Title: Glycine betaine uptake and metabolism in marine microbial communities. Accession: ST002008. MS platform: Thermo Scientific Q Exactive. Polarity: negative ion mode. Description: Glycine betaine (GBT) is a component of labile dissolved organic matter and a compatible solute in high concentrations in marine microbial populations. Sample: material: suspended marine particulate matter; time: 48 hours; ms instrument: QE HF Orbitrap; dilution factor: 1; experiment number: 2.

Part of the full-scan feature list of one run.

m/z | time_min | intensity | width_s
106.0399 | 12.38 | 2.9e6 | 6
60.9831 | 12.42 | 1.4e6 | 24
61.0165 | 12.42 | 8.9e5 | 5
60.0079 | 12.44 | 1.9e6 | 43
60.9667 | 12.44 | 1.3e6 | 9
94.9794 | 12.45 | 2.4e6 | 5
165.0186 | 12.47 | 3.5e6 | 11
61.0005 | 12.48 | 1.4e6 | 13
121.0285 | 12.48 | 8.6e5 | 11
61.0171 | 12.53 | 1.1e6 | 11
94.9795 | 12.61 | 2.3e6 | 69
60.0079 | 12.68 | 1.9e6 | 11
60.9830 | 12.68 | 1.4e6 | 14
133.0133 | 12.71 | 1.9e6 | 14
353.1496 | 12.73 | 3.7e6 | 12
61.0166 | 12.76 | 1.1e6 | 8
60.9667 | 12.78 | 1.4e6 | 4
61.0001 | 12.78 | 1.3e6 | 20
61.9871 | 12.79 | 1.8e6 | 14
106.0399 | 12.82 | 4.4e6 | 4
60.0079 | 12.82 | 2.1e6 | 18
107.0352 | 12.82 | 1.7e6 | 4
132.0557 | 12.82 | 1.1e6 | 4
60.9832 | 12.87 | 1.4e6 | 10
61.0003 | 12.90 | 1.3e6 | 16
60.9958 | 12.95 | 7.0e6 | 42
60.9668 | 12.95 | 1.3e6 | 10
60.9831 | 12.96 | 1.5e6 | 11
106.0400 | 12.98 | 3.5e6 | 5
107.0352 | 12.98 | 1.1e6 | 5
60.0079 | 13.09 | 2.1e6 | 11
107.0352 | 13.14 | 1.6e6 | 5
145.0510 | 13.14 | 1.0e6 | 6
74.9926 | 13.15 | 9.9e5 | 194
60.0079 | 13.23 | 2.2e6 | 9
61.0007 | 13.23 | 1.3e6 | 22
90.9702 | 13.33 | 7.5e5 | 151
107.0352 | 13.34 | 1.1e6 | 9
60.9667 | 13.39 | 1.1e6 | 8
60.9830 | 13.47 | 1.4e6 | 5
60.9666 | 13.55 | 1.5e6 | 5
60.9831 | 13.55 | 1.2e6 | 6
61.0167 | 13.57 | 1.5e6 | 4
140.9764 | 13.60 | 8.8e6 | 6
95.9830 | 13.60 | 4.3e6 | 7
60.9918 | 13.68 | 7.7e8 | 728
62.9961 | 13.68 | 8.2e6 | 728
61.0002 | 13.71 | 1.6e6 | 29
96.9756 | 13.71 | 1.2e6 | 6
61.9952 | 13.72 | 1.2e7 | 728
60.9879 | 13.72 | 7.4e6 | 153
60.0079 | 13.72 | 2.7e6 | 49
194.9270 | 13.74 | 1.7e8 | 15
97.9583 | 13.74 | 8.3e6 | 15
216.9091 | 13.74 | 4.6e6 | 19
97.2050 | 13.74 | 1.2e6 | 8
96.7136 | 13.74 | 1.1e6 | 5
330.8421 | 13.74 | 8.5e5 | 10
96.9589 | 13.75 | 9.3e8 | 15
196.9228 | 13.75 | 1.5e7 | 15
176.9162 | 13.75 | 1.8e6 | 13
79.9561 | 13.77 | 3.7e6 | 14
195.9265 | 13.77 | 2.7e6 | 14
196.9306 | 13.77 | 2.7e6 | 16
112.9845 | 13.77 | 1.6e6 | 77
314.8647 | 13.79 | 2.3e6 | 13
292.8951 | 13.79 | 1.2e6 | 10
96.7138 | 13.79 | 9.5e5 | 4
316.8612 | 13.79 | 8.2e5 | 12
96.9087 | 13.80 | 1.7e6 | 8
97.0084 | 13.80 | 9.5e5 | 19
314.8771 | 13.80 | 7.7e5 | 14
96.9766 | 13.82 | 1.2e6 | 13
60.9834 | 13.88 | 1.5e6 | 15
216.8967 | 13.88 | 9.3e5 | 21
60.9958 | 13.90 | 7.0e6 | 53
60.9666 | 13.91 | 2.3e6 | 5
61.0166 | 13.93 | 1.8e6 | 5
118.9410 | 13.93 | 1.4e6 | 27
136.9391 | 13.94 | 9.5e5 | 25
88.9868 | 13.96 | 2.5e6 | 8
65.0133 | 14.01 | 9.0e5 | 6
88.9869 | 14.02 | 3.1e6 | 11
107.0352 | 14.09 | 2.1e6 | 12
132.0558 | 14.09 | 1.4e6 | 11
145.0511 | 14.09 | 9.1e5 | 11
61.9871 | 14.14 | 2.3e6 | 52
61.0006 | 14.14 | 1.4e6 | 45
60.9830 | 14.18 | 1.3e6 | 8
83.0239 | 14.26 | 1.8e6 | 7
65.0133 | 14.26 | 1.1e6 | 8
106.0400 | 14.39 | 8.2e6 | 11
109.0396 | 14.39 | 2.1e6 | 12
145.0511 | 14.39 | 1.3e6 | 11
91.0290 | 14.39 | 1.2e6 | 11
136.0506 | 14.39 | 9.3e5 | 6
148.0507 | 14.39 | 9.1e5 | 4
60.9667 | 14.46 | 1.3e6 | 6
61.0165 | 14.47 | 1.0e6 | 7
60.9824 | 14.47 | 1.0e6 | 16
145.0511 | 14.51 | 8.2e5 | 7
60.0079 | 14.52 | 1.8e6 | 23
60.9831 | 14.52 | 1.2e6 | 27
61.0003 | 14.54 | 1.2e6 | 27
61.0013 | 14.59 | 9.7e5 | 7
60.9667 | 14.61 | 1.4e6 | 6
61.0167 | 14.62 | 1.3e6 | 8
60.9670 | 14.64 | 1.6e6 | 3
61.9871 | 14.70 | 2.3e6 | 62
96.9589 | 14.70 | 9.9e5 | 16
106.0400 | 14.75 | 6.5e6 | 9
107.0352 | 14.75 | 2.5e6 | 11
131.0353 | 14.75 | 9.8e5 | 5
120.0557 | 14.75 | 7.4e5 | 4
60.9830 | 14.89 | 1.2e6 | 17
60.9957 | 14.92 | 6.1e6 | 19
61.0004 | 14.96 | 1.3e6 | 35
107.0352 | 14.97 | 1.8e6 | 5
145.0511 | 14.97 | 8.3e5 | 6
60.9667 | 14.99 | 1.6e6 | 14
94.9794 | 15.02 | 1.4e6 | 49
61.0166 | 15.02 | 9.5e5 | 11
61.0008 | 15.10 | 1.4e6 | 20
60.9878 | 15.15 | 7.0e6 | 68
60.9833 | 15.15 | 1.3e6 | 23
107.0352 | 15.20 | 1.5e6 | 5
83.0239 | 15.20 | 1.4e6 | 11
60.9831 | 15.21 | 1.2e6 | 15
60.0079 | 15.24 | 1.8e6 | 36
60.9957 | 15.31 | 6.9e6 | 23
106.0400 | 15.34 | 5.0e6 | 5
107.0352 | 15.34 | 1.8e6 | 6
109.0397 | 15.34 | 1.2e6 | 6
132.0557 | 15.34 | 1.1e6 | 4
145.0511 | 15.34 | 8.1e5 | 4
60.9667 | 15.45 | 1.6e6 | 4
61.0010 | 15.45 | 1.2e6 | 11
60.9829 | 15.56 | 8.0e5 | 7
132.0557 | 15.61 | 9.2e5 | 19
106.0400 | 15.63 | 4.3e6 | 14
60.9830 | 15.64 | 1.4e6 | 20
209.0088 | 15.64 | 1.1e6 | 11
60.9958 | 15.66 | 6.2e6 | 23
61.9871 | 15.66 | 2.2e6 | 50
107.0352 | 15.67 | 1.6e6 | 14
60.9667 | 15.74 | 1.7e6 | 9
61.0165 | 15.75 | 1.1e6 | 6
60.9879 | 15.77 | 6.5e6 | 26
94.9794 | 15.79 | 1.3e6 | 354
61.0173 | 15.79 | 8.8e5 | 13
60.9830 | 15.88 | 1.3e6 | 20
60.8695 | 15.94 | 8.5e5 | 14
96.9589 | 15.97 | 1.9e6 | 5
60.9958 | 16.09 | 6.5e6 | 5
60.9831 | 16.09 | 1.3e6 | 21
106.0400 | 16.12 | 3.5e6 | 9
83.0239 | 16.12 | 1.5e6 | 6
107.0352 | 16.12 | 1.4e6 | 5
61.0007 | 16.12 | 1.3e6 | 17
60.0079 | 16.18 | 1.8e6 | 71
60.9668 | 16.18 | 1.1e6 | 5
60.9879 | 16.20 | 6.0e6 | 11
107.0352 | 16.27 | 1.7e6 | 13
83.0239 | 16.27 | 1.4e6 | 6
65.0133 | 16.27 | 8.4e5 | 5
106.0400 | 16.39 | 5.7e6 | 8
83.0239 | 16.39 | 2.0e6 | 7
109.0396 | 16.39 | 1.9e6 | 6
61.0009 | 16.39 | 1.1e6 | 15
145.0511 | 16.39 | 8.3e5 | 10
65.0133 | 16.39 | 8.2e5 | 8
61.0003 | 16.43 | 1.3e6 | 33
107.0352 | 16.45 | 2.1e6 | 5
132.0557 | 16.45 | 1.2e6 | 10
60.9878 | 16.48 | 6.5e6 | 6
60.9666 | 16.51 | 1.4e6 | 5
61.0167 | 16.53 | 1.2e6 | 6
112.9845 | 16.57 | 1.5e6 | 92
61.0010 | 16.57 | 7.5e5 | 5
61.9871 | 16.64 | 1.9e6 | 13
61.0172 | 16.64 | 8.3e5 | 8
107.0351 | 16.70 | 1.7e6 | 3
65.0133 | 16.70 | 1.1e6 | 4
106.0399 | 16.72 | 5.2e6 | 5
83.0239 | 16.72 | 1.9e6 | 5
109.0396 | 16.72 | 1.8e6 | 5
132.0557 | 16.72 | 1.1e6 | 5
145.0510 | 16.72 | 9.7e5 | 6
91.0290 | 16.72 | 9.0e5 | 5
107.0352 | 16.73 | 2.1e6 | 6
60.9831 | 16.84 | 1.4e6 | 22
60.9957 | 16.86 | 6.8e6 | 52
60.0079 | 16.86 | 1.9e6 | 76
60.9833 | 16.94 | 1.4e6 | 20
60.9672 | 16.95 | 1.2e6 | 10
60.9667 | 17.05 | 1.8e6 | 6
61.0174 | 17.07 | 7.5e5 | 17
61.0010 | 17.08 | 1.1e6 | 3
60.9821 | 17.08 | 7.7e5 | 7
60.9830 | 17.16 | 1.2e6 | 17
60.9667 | 17.21 | 1.4e6 | 6
132.0557 | 17.21 | 1.0e6 | 6
61.0019 | 17.21 | 8.5e5 | 7
145.0510 | 17.27 | 7.7e5 | 8
65.0133 | 17.30 | 8.4e5 | 7
60.9828 | 17.33 | 1.3e6 | 6
60.9667 | 17.35 | 1.3e6 | 6
61.0004 | 17.40 | 1.4e6 | 10
112.9845 | 17.45 | 1.4e6 | 27
60.9831 | 17.51 | 1.3e6 | 15
60.9879 | 17.52 | 6.5e6 | 28
61.9871 | 17.54 | 1.9e6 | 29
60.9957 | 17.56 | 6.3e6 | 19
61.0009 | 17.56 | 1.2e6 | 5
106.0399 | 17.67 | 5.3e6 | 7
109.0396 | 17.67 | 1.9e6 | 6
83.0239 | 17.67 | 1.7e6 | 7
65.0133 | 17.67 | 1.2e6 | 4
91.0290 | 17.67 | 9.0e5 | 6
145.0510 | 17.67 | 8.2e5 | 6
68.0130 | 17.67 | 7.5e5 | 6
61.0173 | 17.75 | 8.6e5 | 19
60.9832 | 17.78 | 1.3e6 | 10
61.0008 | 17.83 | 1.3e6 | 17
107.0352 | 17.84 | 1.7e6 | 6
132.0557 | 17.84 | 9.3e5 | 9
106.0400 | 17.86 | 4.4e6 | 5
61.0166 | 17.86 | 9.2e5 | 14
60.9667 | 17.99 | 1.5e6 | 4
61.0165 | 17.99 | 8.4e5 | 6
132.0557 | 18.02 | 1.2e6 | 4
145.0511 | 18.02 | 8.5e5 | 4
60.9879 | 18.11 | 7.2e6 | 61
60.9958 | 18.18 | 5.9e6 | 30
60.9830 | 18.18 | 1.3e6 | 21
60.8695 | 18.23 | 7.9e5 | 29
96.9589 | 18.26 | 7.6e5 | 5
60.9667 | 18.27 | 1.2e6 | 5
60.0079 | 18.30 | 1.8e6 | 39
60.9831 | 18.30 | 1.4e6 | 8
61.0010 | 18.30 | 7.8e5 | 6
60.9831 | 18.35 | 1.3e6 | 10
107.0352 | 18.37 | 2.2e6 | 15
109.0396 | 18.37 | 2.0e6 | 6
132.0557 | 18.37 | 1.2e6 | 6
145.0511 | 18.37 | 8.6e5 | 6
106.0399 | 18.38 | 6.4e6 | 7
83.0239 | 18.38 | 2.2e6 | 6
65.0133 | 18.38 | 1.0e6 | 6
68.0130 | 18.38 | 8.9e5 | 7
136.0506 | 18.38 | 8.4e5 | 6
92.0242 | 18.38 | 8.0e5 | 6
60.9667 | 18.43 | 1.4e6 | 9
61.0005 | 18.45 | 1.5e6 | 41
61.9871 | 18.51 | 1.8e6 | 82
109.0396 | 18.54 | 2.4e6 | 4
145.0511 | 18.54 | 1.4e6 | 4
60.9836 | 18.54 | 9.9e5 | 9
68.0130 | 18.54 | 9.4e5 | 9
136.0507 | 18.54 | 9.1e5 | 9
60.9830 | 18.76 | 9.6e5 | 5
65.0133 | 18.78 | 9.6e5 | 7
60.9832 | 18.80 | 1.3e6 | 15
60.9879 | 18.84 | 5.8e6 | 14
60.0079 | 18.84 | 1.7e6 | 26
61.0164 | 18.91 | 7.7e5 | 11
60.9832 | 18.92 | 1.3e6 | 11
109.0396 | 18.95 | 1.9e6 | 5
60.9668 | 18.95 | 1.5e6 | 10
106.0399 | 18.97 | 5.8e6 | 6
107.0352 | 18.97 | 2.5e6 | 5
132.0557 | 18.97 | 1.3e6 | 8
145.0510 | 18.97 | 1.0e6 | 5
91.0290 | 18.97 | 9.0e5 | 6
148.0507 | 18.97 | 7.8e5 | 5
112.9845 | 19.02 | 1.4e6 | 54
60.9957 | 19.08 | 6.3e6 | 64
60.9830 | 19.08 | 1.3e6 | 9
61.0005 | 19.14 | 1.3e6 | 28
83.0239 | 19.16 | 2.8e6 | 4
109.0396 | 19.16 | 2.0e6 | 15
68.0130 | 19.16 | 1.0e6 | 4
65.0133 | 19.16 | 8.9e5 | 4
60.9668 | 19.19 | 1.7e6 | 5
60.9830 | 19.27 | 1.2e6 | 20
60.8695 | 19.29 | 7.7e5 | 20
83.0239 | 19.33 | 2.6e6 | 5
65.0133 | 19.33 | 2.1e6 | 4
112.9845 | 19.33 | 1.6e6 | 92
68.0130 | 19.33 | 1.1e6 | 5
136.0507 | 19.33 | 1.1e6 | 6
148.0507 | 19.33 | 9.7e5 | 5
163.0617 | 19.33 | 9.5e5 | 5
122.0349 | 19.33 | 9.2e5 | 5
134.0351 | 19.33 | 8.9e5 | 5
131.0354 | 19.33 | 8.5e5 | 5
121.0509 | 19.33 | 7.5e5 | 7
61.0005 | 19.35 | 1.3e6 | 14
61.0167 | 19.35 | 1.1e6 | 5
60.0079 | 19.41 | 1.8e6 | 138
60.9668 | 19.41 | 1.4e6 | 8
60.9841 | 19.41 | 1.0e6 | 7
61.0011 | 19.46 | 1.2e6 | 3
145.0511 | 19.60 | 8.4e5 | 7
60.9668 | 19.62 | 1.2e6 | 7
60.9835 | 19.65 | 9.2e5 | 4
61.0167 | 19.78 | 1.0e6 | 6
60.9830 | 19.79 | 1.2e6 | 9
61.0003 | 19.84 | 1.3e6 | 25
60.9667 | 19.94 | 1.5e6 | 7
61.0166 | 19.95 | 1.2e6 | 6
60.9832 | 20.02 | 1.2e6 | 20
61.1146 | 20.03 | 7.9e5 | 15
106.0400 | 20.05 | 6.6e6 | 10
107.0352 | 20.05 | 2.8e6 | 9
132.0557 | 20.05 | 1.6e6 | 9
61.0006 | 20.05 | 1.2e6 | 20
91.0290 | 20.05 | 1.1e6 | 10
145.0511 | 20.05 | 1.0e6 | 21
148.0507 | 20.05 | 8.0e5 | 10
131.0353 | 20.05 | 7.9e5 | 4
120.0557 | 20.05 | 7.9e5 | 4
61.0167 | 20.10 | 1.4e6 | 4
60.9668 | 20.21 | 1.3e6 | 10
61.0174 | 20.21 | 9.1e5 | 8
90.9702 | 20.22 | 7.7e5 | 448
61.0016 | 20.24 | 1.0e6 | 4
61.0165 | 20.30 | 8.5e5 | 12
60.9828 | 20.36 | 1.2e6 | 9
61.0004 | 20.40 | 1.3e6 | 25
61.0174 | 20.49 | 7.6e5 | 12
60.9668 | 20.51 | 1.7e6 | 9
60.9829 | 20.51 | 1.3e6 | 10
109.0396 | 20.54 | 2.2e6 | 10
163.0618 | 20.54 | 8.0e5 | 9
68.0130 | 20.54 | 7.9e5 | 9
60.9879 | 20.60 | 6.4e6 | 75
60.9667 | 20.62 | 1.4e6 | 7
61.0166 | 20.65 | 1.2e6 | 16
74.9926 | 20.67 | 1.2e6 | 447
106.0400 | 20.73 | 6.2e6 | 21
68.0130 | 20.73 | 1.0e6 | 6
65.0133 | 20.75 | 9.1e5 | 5
80.9640 | 20.76 | 9.8e5 | 36
61.0010 | 20.78 | 1.2e6 | 12
60.9831 | 20.84 | 1.4e6 | 21
61.0004 | 20.90 | 1.3e6 | 36
60.9830 | 21.02 | 1.1e6 | 11
83.0239 | 21.08 | 2.4e6 | 11
65.0133 | 21.08 | 1.1e6 | 7
68.0130 | 21.08 | 1.0e6 | 7
66.0085 | 21.08 | 9.2e5 | 4
92.0242 | 21.08 | 7.8e5 | 7
60.9958 | 21.10 | 6.6e6 | 108
60.9668 | 21.10 | 1.4e6 | 5
112.9845 | 21.16 | 1.6e6 | 54
61.0005 | 21.22 | 1.3e6 | 17
60.9830 | 21.25 | 1.2e6 | 10
61.0171 | 21.29 | 7.8e5 | 8
109.0396 | 21.32 | 2.1e6 | 10
65.0133 | 21.32 | 1.2e6 | 4
60.0080 | 21.40 | 1.7e6 | 10
132.0557 | 21.40 | 1.2e6 | 45
60.9834 | 21.43 | 9.0e5 | 7
60.9831 | 21.48 | 1.1e6 | 13
106.0400 | 21.51 | 6.6e6 | 4
107.0352 | 21.51 | 2.4e6 | 6
145.0511 | 21.51 | 1.1e6 | 5
61.0009 | 21.51 | 1.0e6 | 5
163.0618 | 21.51 | 8.1e5 | 5
99.0188 | 21.54 | 1.5e6 | 4
94.0035 | 21.54 | 1.5e6 | 4
100.0029 | 21.54 | 1.1e6 | 5
